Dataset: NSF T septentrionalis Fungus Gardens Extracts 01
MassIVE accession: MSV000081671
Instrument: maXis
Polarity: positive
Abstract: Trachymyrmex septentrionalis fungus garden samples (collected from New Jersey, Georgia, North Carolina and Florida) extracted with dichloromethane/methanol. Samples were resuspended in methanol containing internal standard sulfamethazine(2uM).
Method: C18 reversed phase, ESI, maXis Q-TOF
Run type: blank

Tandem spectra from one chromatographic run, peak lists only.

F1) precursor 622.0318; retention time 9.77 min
179.0009 9
237.1021 8
244.9143 8
281.1653 8
323.2437 10
367.8495 6
369.2218 13
395.2481 7
415.3408 9
415.9780 13
455.3177 8
475.9891 10
497.2669 9
503.3161 9
525.4769 9
540.0076 32
560.0535 13
602.4907 6
618.6393 7
619.3725 15
619.4324 11
622.0342 100

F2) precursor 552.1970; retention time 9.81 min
223.0626 58
225.0426 71
226.0536 13
227.0222 14
227.0396 13
228.0353 8
239.0969 27
256.9591 8
266.9991 30
267.9951 13
268.9810 10
269.9842 8
281.0508 34
282.0524 15
283.0459 10
285.0145 52
286.0080 14
287.0060 13
299.0625 97
300.0608 46
301.0614 19
303.0280 12
304.0209 10
341.0145 8
355.0712 100
356.0693 31
357.0641 14
359.0242 27
361.0312 14
372.0986 10
373.0893 24
411.9453 10
454.9309 9
545.9465 9
545.9678 8
550.6343 38

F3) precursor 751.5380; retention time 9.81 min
177.1036 14
203.1272 9
225.0372 9
234.9940 9
261.1730 26
311.1501 9
319.2109 11
321.2383 9
337.2614 9
362.9933 20
365.1816 10
388.3549 11
413.2627 10
424.2559 13
470.0503 11
497.1768 20
526.1486 14
551.4975 10
563.5015 17
564.4919 11
574.5630 11
577.3759 14
579.9593 13
583.3808 12
585.4926 9
607.9684 10
609.9841 19
650.4083 14
692.0481 11
707.3585 13
708.0132 15
711.4100 9
711.9615 100
713.9087 12
713.9476 22
732.9807 9

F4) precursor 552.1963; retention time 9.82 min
207.0304 7
208.0334 11
209.0110 5
222.0877 4
223.0624 51
224.0663 9
225.0430 64
226.0501 12
227.0244 7
239.0985 17
240.0959 5
266.9984 20
268.0040 6
281.0503 36
282.0540 9
282.1190 4
284.0278 5
285.0100 38
286.0057 18
287.0095 5
297.2881 4
299.0626 100
300.0597 19
301.0554 13
327.2269 9
342.0157 7
355.0696 54
356.0732 14
357.0659 16
359.0273 17
360.0255 12
361.0221 7
373.0809 20
375.0722 5
407.9894 6
550.6255 46

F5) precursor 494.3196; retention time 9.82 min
221.1010 11
233.0785 12
253.0416 97
253.1273 7
254.0397 7
265.8620 11
272.9939 5
287.2086 14
309.1014 92
327.1187 12
328.1134 14
334.3258 9
348.1151 16
365.1689 100
366.1733 18
368.0527 6
383.1824 8
383.2108 15
389.8083 9
394.3206 7
408.1942 9
421.2304 8
423.2180 14
450.2509 9
455.3233 10
476.3935 12
492.2818 9

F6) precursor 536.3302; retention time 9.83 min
225.0371 7
227.0248 5
234.9336 5
253.0422 35
267.0048 7
269.0592 7
271.0555 7
271.1296 5
277.2874 9
281.0454 8
281.1507 4
282.2791 19
283.0337 9
299.0613 7
299.3083 6
309.1018 100
309.1361 7
310.1061 29
340.1635 5
355.0591 5
363.1613 6
365.1684 80
366.1697 14
375.0172 4
382.1772 7
383.1834 6
490.0217 6
533.3151 7
533.4282 4

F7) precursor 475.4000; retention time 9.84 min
239.1139 30
253.0426 100
273.2560 12
278.9410 12
309.1086 19
310.1059 8
313.0097 13
318.2837 7
327.1117 12
391.3021 14
431.2160 12
473.2849 10
475.3970 10

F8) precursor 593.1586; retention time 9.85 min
184.8888 9
207.0311 7
221.0853 17
222.0833 16
223.0636 9
225.0424 31
229.0071 7
239.0984 16
240.1011 9
265.0193 10
267.0032 23
267.9975 12
268.9879 13
270.9791 8
281.0472 13
283.0454 13
284.0234 8
285.0091 100
286.0090 50
287.0056 20
288.0285 9
288.9919 8
299.0584 53
301.0621 8
303.0175 44
326.9678 10
339.0362 11
344.9748 22
345.9984 8
355.0724 99
356.0692 26
357.0661 15
373.0799 11
400.9801 27
418.9932 29
419.9925 15

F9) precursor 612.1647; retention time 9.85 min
190.9985 4
209.0116 5
221.0834 7
223.0642 36
224.0631 12
225.0407 37
226.0414 7
227.0303 6
239.0958 15
266.9980 18
268.0082 4
268.9778 12
269.9892 6
270.9786 4
281.0500 24
282.0515 9
283.0489 9
284.0277 4
285.0110 43
286.0083 14
287.0074 4
298.0941 5
299.0632 78
300.0630 24
301.0646 15
303.0226 14
355.0693 100
356.0730 29
357.0678 41
358.0652 6
360.0269 5
373.0853 10
402.9794 5
418.9927 15
419.9912 4
609.3418 6

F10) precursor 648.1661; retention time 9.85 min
225.0541 16
227.0400 14
229.0172 11
237.0796 62
238.0790 49
239.0757 55
240.0817 25
266.9984 11
270.9816 18
283.0488 18
285.0126 20
286.0125 13
287.0066 27
288.0055 11
299.0631 24
300.0642 43
301.0603 59
302.0610 20
303.0596 27
304.0222 11
341.0284 13
355.0720 26
356.0729 48
357.0710 87
358.0659 72
359.0632 30
360.0362 15
360.0646 9
361.0250 24
362.0305 23
373.1092 9
375.0718 13
418.0380 12
432.0899 13
549.4899 12
648.1710 100

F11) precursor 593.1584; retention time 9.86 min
187.1512 6
196.9923 7
223.0670 9
225.0454 18
226.0401 11
239.0936 40
241.0871 5
258.0066 7
265.0165 6
266.9984 18
268.9785 7
271.1429 6
281.0507 22
283.0302 7
283.0611 8
285.0097 100
286.0150 14
287.0031 9
299.0624 90
300.0596 23
301.0734 6
303.0204 32
304.0282 5
310.3134 20
325.9552 6
326.9704 7
344.9798 7
345.9794 6
355.0672 53
356.0750 25
357.0684 8
373.0759 10
400.9836 22
401.9900 5
415.0349 15
418.9978 26

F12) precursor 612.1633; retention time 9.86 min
207.0362 5
223.0657 40
224.0648 14
225.0429 42
226.0412 7
227.0280 4
239.0962 8
266.9952 13
268.9787 12
281.0516 31
282.0525 9
283.0276 10
284.0377 7
285.0134 29
286.0095 9
297.0779 6
299.0611 100
300.0613 21
300.0918 4
301.0611 20
303.0201 7
355.0712 94
356.0698 36
357.0689 23
359.0281 4
373.0769 12
374.0832 5
419.9988 4

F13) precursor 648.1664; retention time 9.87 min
223.0613 18
226.0412 14
227.0381 18
229.0188 20
237.0769 45
238.0807 30
239.0777 53
240.0068 11
269.0004 18
269.9929 21
278.1436 13
283.0459 16
285.0055 11
286.0097 21
287.0058 37
289.0061 11
299.0600 11
300.0648 32
301.0647 34
302.0578 29
306.0225 17
311.0979 16
344.0100 11
355.0751 33
356.0661 44
357.0695 100
358.0616 62
359.0340 19
359.0633 21
361.0262 18
362.0228 18
375.0836 14
431.0780 13
545.0193 11
549.4877 16
648.1674 79

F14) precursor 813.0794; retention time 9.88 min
175.1372 100
233.1726 60
273.1931 96
291.2249 50
295.2289 55
322.0567 48
349.2591 52
368.2786 53
389.2600 41
390.2765 72
414.9964 45
439.3696 61
452.6859 49
479.3679 80
505.3703 55
537.8294 38
545.3929 59
558.4106 50
573.4211 40
587.7357 61
591.5391 46
631.1821 41
640.5154 51
661.4669 38
681.2487 59
718.5283 51
729.9689 76
737.5201 59
746.0273 65
747.4614 50
756.4152 82
757.5295 63
774.5430 39
792.0554 44
794.5291 49
795.5283 40

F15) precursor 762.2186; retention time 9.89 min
223.0614 10
225.0434 12
227.0415 8
229.0227 11
239.0915 18
281.0531 13
299.0635 65
300.0668 16
301.0630 10
341.0221 8
347.9851 10
355.0735 100
356.0688 19
357.0750 21
357.2986 8
359.0243 37
360.0356 13
373.0836 12
375.0711 8
391.2079 8
393.1894 8
415.0313 21
418.9884 10
419.0186 8
427.0613 7
429.0928 9
430.0905 11
431.0859 12
447.1031 8
474.9989 8
489.0535 16
534.9810 16
551.5180 8
694.0017 8
722.0206 13
760.4624 9

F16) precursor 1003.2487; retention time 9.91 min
221.0857 21
223.0684 22
224.0681 14
281.0497 24
297.0813 18
299.0620 62
301.0544 13
341.0150 14
344.9778 24
355.0701 100
356.0736 28
357.0557 43
359.0273 52
360.0333 16
371.1024 47
372.1023 19
373.0924 20
400.9856 34
415.0382 96
416.0367 38
417.0399 17
418.9945 51
420.9939 16
429.0891 43
430.0906 22
431.0764 15
433.0454 16
445.1164 25
475.0016 29
476.0010 15
489.0516 52
490.0601 44
507.0852 14
549.0312 20
563.0715 40
564.0811 19

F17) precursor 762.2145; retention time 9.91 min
223.0654 18
239.0940 15
266.9964 20
281.0553 26
282.0554 16
283.0317 17
284.8118 11
285.0115 24
286.0151 26
292.0347 12
297.0782 22
298.0839 11
299.0634 58
300.0706 45
301.0728 12
326.9673 20
355.0702 100
356.0677 38
357.0721 17
359.0261 93
361.0235 20
373.0814 22
374.0836 14
402.9823 12
416.0429 19
419.0032 16
419.9937 17
429.0974 20
460.9383 11
475.0196 12
476.0045 22
489.0486 21
535.0008 12
551.4976 15
575.5047 14
593.4482 11

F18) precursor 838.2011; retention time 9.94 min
213.9140 14
223.0636 21
225.0581 22
299.0719 17
319.9273 18
327.3068 15
334.1264 13
342.0416 15
344.9806 17
346.9829 20
355.0662 100
357.0620 36
359.0261 23
359.0733 12
360.0411 24
371.0988 13
373.0990 16
394.3261 13
402.9898 12
410.9083 14
416.0348 38
418.9844 27
419.0110 16
419.9935 18
430.0898 12
431.0676 15
479.2684 15
489.0487 23
491.0431 13
552.5048 14
558.9781 14
565.0744 22
610.9957 14
703.5868 16
807.9886 94
836.0344 51

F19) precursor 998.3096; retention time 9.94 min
222.0815 18
223.1114 17
227.0460 17
233.2744 21
268.0046 15
269.8178 16
281.0470 33
284.8165 23
298.0851 15
299.0670 39
300.0731 20
304.0184 20
341.0195 24
342.0247 16
355.0790 100
356.0673 29
357.0669 51
358.0698 29
359.0269 27
360.0263 42
361.0208 20
371.1042 61
372.0968 24
374.0887 17
415.0525 24
419.0075 20
429.0829 63
430.0934 39
489.0579 29
493.0372 20
554.0186 25
637.0856 20
693.0146 16
850.0290 20
950.2173 17
996.1897 15

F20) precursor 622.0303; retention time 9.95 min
190.9036 12
195.9948 16
217.0998 14
225.1209 15
240.0295 15
283.0979 18
290.9352 10
334.2385 10
336.0327 10
351.9578 9
357.0641 12
396.2879 9
397.8759 10
407.0247 11
438.9954 22
455.9898 16
478.3957 10
479.3690 10
504.3157 7
523.4736 8
540.0002 8
558.0226 28
563.3746 14
570.4069 7
618.5004 7
619.3800 12
619.4474 5
619.5225 9
620.1272 8
622.0262 100

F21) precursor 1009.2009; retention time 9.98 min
225.0459 6
242.0910 4
282.0490 5
293.2086 5
299.0648 6
344.0177 7
355.0636 8
356.0782 11
357.0609 10
358.0545 5
359.0227 5
360.0532 5
361.0206 6
362.0361 8
363.0388 6
373.0996 6
374.1082 6
415.0284 7
416.0383 9
417.0356 17
418.0566 7
420.9865 10
430.0815 6
431.0877 11
432.0826 5
447.1120 6
491.0599 10
492.0531 7
509.0945 4
563.0691 5
625.0582 4
662.2449 5
758.0367 5
839.4627 5
1007.2009 100
1009.2006 59

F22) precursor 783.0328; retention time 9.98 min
223.0565 18
233.1711 42
239.0971 16
262.1794 22
267.0518 15
285.0119 19
289.1876 19
299.0551 26
302.0545 16
343.0164 25
355.0715 16
356.0740 29
357.0668 16
358.0684 22
360.0178 16
407.3487 16
417.2837 19
431.1120 19
433.3361 19
449.1870 15
463.0138 16
465.3007 15
526.9956 17
541.1116 16
552.0163 16
575.5283 19
579.4552 16
607.3878 15
632.4384 18
637.0955 23
639.1002 16
693.9892 31
695.9969 20
699.8574 18
738.0511 18
781.1837 100

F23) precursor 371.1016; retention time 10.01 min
225.0443 5
233.0462 6
250.9679 8
259.9358 4
267.0011 44
267.9987 15
268.9806 28
269.9915 5
270.9735 11
280.9604 7
281.0525 15
282.0545 4
285.0086 100
286.0073 13
287.0108 16
299.0591 66
299.1170 8
300.0589 14
300.0893 5
302.0541 6
303.0211 32
304.0240 8
304.0658 5
368.4288 6

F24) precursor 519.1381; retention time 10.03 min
225.0412 15
226.0462 5
239.0970 11
265.0228 6
281.0509 35
283.0277 7
299.0611 100
299.1138 5
300.0613 32
301.0631 9
326.9619 7
327.9670 5
328.9574 4
344.9794 23
345.9681 8
346.9710 8
359.0246 7
415.0375 4

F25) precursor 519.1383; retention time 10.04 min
175.9507 7
190.9975 6
192.8997 5
196.0780 5
197.0904 5
223.0623 6
225.0502 8
227.0183 5
233.8795 5
239.1263 6
240.0949 7
267.0052 6
281.0508 21
282.0548 17
283.0377 27
284.0366 9
286.0322 6
299.0615 100
300.0631 19
301.0670 9
326.9644 12
341.0250 6
342.9856 6
343.0203 8
344.9775 31
345.9774 13
346.9809 8
359.0617 7
361.0176 5
369.2391 5
400.9952 5
415.0478 6
429.9794 5
473.2743 4
481.3597 4
516.3725 6

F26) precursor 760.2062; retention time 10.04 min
221.0819 10
222.0798 7
223.0620 16
227.0191 12
239.0906 24
241.0915 8
268.9760 7
281.0535 19
282.0573 8
285.0123 20
286.0121 12
287.0052 7
299.0620 98
300.0620 26
301.0607 11
326.9642 12
341.0184 15
342.0208 10
343.0129 14
344.9744 28
355.0701 100
356.0674 21
357.0667 19
358.0696 9
359.0285 86
360.0269 23
361.0279 16
371.1014 12
372.0991 7
373.0825 16
374.0759 6
415.0366 48
416.0395 20
417.0348 8
429.0923 18
430.0887 6

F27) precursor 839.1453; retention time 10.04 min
223.0519 6
228.9994 8
233.1868 8
282.0448 6
299.0977 8
320.2662 6
355.0714 14
356.0764 7
357.0732 14
360.0558 7
374.0841 7
418.9926 8
421.9952 7
429.1102 7
475.0100 15
476.9969 7
489.0479 6
539.0087 6
575.4602 7
587.4828 7
609.9861 9
680.4512 6
689.1490 6
716.4269 8
719.4865 9
756.5031 8
758.4137 7
781.1910 100
782.1762 38
783.1846 63
784.1822 26
808.0037 23
809.0095 9
836.0236 20
837.0096 11
837.4627 7

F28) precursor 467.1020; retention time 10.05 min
225.0537 8
226.0458 4
227.0358 5
228.0236 3
250.2630 6
252.9686 6
266.9978 4
268.9925 4
282.0519 10
292.2752 4
300.0554 12
301.0584 13
324.9915 3
326.9791 8
328.2038 6
341.0187 12
342.0142 4
343.0431 7
344.0153 9
344.9962 3
345.9964 4
347.9956 8
356.0955 3
357.8177 3
360.0203 4
361.0259 23
362.0276 5
363.0206 5
364.0169 4
364.0537 6
369.7990 4
394.0886 4
405.7993 4
433.9191 3
464.3020 4
467.1004 100

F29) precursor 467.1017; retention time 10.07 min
203.1093 2
209.0132 3
222.1255 3
223.0634 3
224.0635 4
225.0482 9
227.0379 6
229.0195 6
234.7891 2
244.9958 3
268.9925 3
282.2908 3
287.0101 2
299.0504 2
299.0846 2
300.0676 3
300.1406 4
301.0702 5
303.1799 2
306.0409 4
325.9836 2
341.0150 3
342.0141 5
342.9852 3
343.0231 10
344.9929 8
345.0500 3
347.2451 2
360.0288 5
361.0249 25
362.0294 12
363.0312 5
413.7919 3
413.8271 2
433.0789 2
467.1023 100

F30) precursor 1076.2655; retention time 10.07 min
223.0654 28
226.0410 18
227.0231 17
239.0975 33
299.0593 70
300.0643 20
350.9509 22
355.0698 100
356.0667 35
357.0654 33
359.0261 44
371.1010 39
372.1029 20
415.0375 64
416.0316 24
417.0420 18
418.9996 31
427.1593 17
429.0866 58
430.0936 41
431.0908 25
445.1118 28
475.0017 41
476.9926 19
489.0535 38
493.0148 22
549.0101 43
563.0797 46
564.0703 38
579.1236 17
580.1262 18
639.0956 29
843.1735 20
909.7831 38
910.7866 39
1010.0590 18
